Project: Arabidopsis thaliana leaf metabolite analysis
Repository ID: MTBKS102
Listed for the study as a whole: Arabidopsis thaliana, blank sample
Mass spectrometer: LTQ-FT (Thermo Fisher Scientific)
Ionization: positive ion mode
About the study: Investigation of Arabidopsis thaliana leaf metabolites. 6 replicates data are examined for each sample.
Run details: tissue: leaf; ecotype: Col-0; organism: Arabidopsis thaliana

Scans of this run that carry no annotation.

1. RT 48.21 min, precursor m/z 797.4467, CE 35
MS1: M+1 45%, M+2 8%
Product m/z  norm. int.
505.2165     1000
506.3016     220
533.2927     496
534.2681     149

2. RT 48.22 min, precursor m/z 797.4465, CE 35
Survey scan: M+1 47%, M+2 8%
Product m/z  norm. int.
505.2282     1000
506.2092     216
533.2649     491
534.2425     93

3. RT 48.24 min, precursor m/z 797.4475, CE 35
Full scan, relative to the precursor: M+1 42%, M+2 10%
Product m/z  norm. int.
505.2160     1000
506.3340     244
533.2695     482
534.2982     142

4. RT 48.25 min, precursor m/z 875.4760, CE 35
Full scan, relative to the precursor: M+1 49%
Product m/z  norm. int.
505.3275     61
523.2781     1000
524.2155     217
533.2814     353
534.3664     70
537.3203     42
551.2661     229
552.3265     47
565.2295     300
566.2557     60
581.2897     54
583.3366     70
585.3676     69
593.2313     392
594.3617     119
713.4235     48
815.4266     208
816.4445     83

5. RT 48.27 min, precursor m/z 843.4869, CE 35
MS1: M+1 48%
Product m/z  norm. int.
533.2764     1000
534.2434     251
551.2244     369
552.2955     88
745.4165     62

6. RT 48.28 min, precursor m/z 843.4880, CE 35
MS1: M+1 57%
Product m/z  norm. int.
533.2559     1000
534.2643     206
551.2814     344
552.2852     81
745.4163     55

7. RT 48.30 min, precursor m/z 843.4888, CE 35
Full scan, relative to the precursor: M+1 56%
Product m/z  norm. int.
533.2701     1000
534.2806     220
551.3165     390
552.2366     87
745.5245     42

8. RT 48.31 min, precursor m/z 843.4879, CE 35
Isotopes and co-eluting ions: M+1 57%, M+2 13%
Product m/z  norm. int.
533.2280     1000
534.2924     211
551.2631     390
552.3691     96
745.3895     41

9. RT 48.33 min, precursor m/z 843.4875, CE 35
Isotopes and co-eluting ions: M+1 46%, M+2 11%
Product m/z  norm. int.
533.2589     1000
534.2576     228
551.2717     420
552.2736     103
745.3978     70

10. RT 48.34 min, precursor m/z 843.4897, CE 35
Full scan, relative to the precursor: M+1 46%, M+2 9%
Product m/z  norm. int.
533.2991     1000
534.4033     252
551.2858     494
552.2767     146
745.4606     56

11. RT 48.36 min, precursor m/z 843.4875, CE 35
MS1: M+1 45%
Product m/z  norm. int.
453.3159     54
533.2648     1000
534.2306     229
551.2963     592
552.2899     147
681.4872     41
731.3777     41
745.4308     55

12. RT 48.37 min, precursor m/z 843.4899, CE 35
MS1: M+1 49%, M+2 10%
Product m/z  norm. int.
453.3366     58
533.2805     1000
534.2700     219
551.2626     625
552.3469     171
745.4021     65
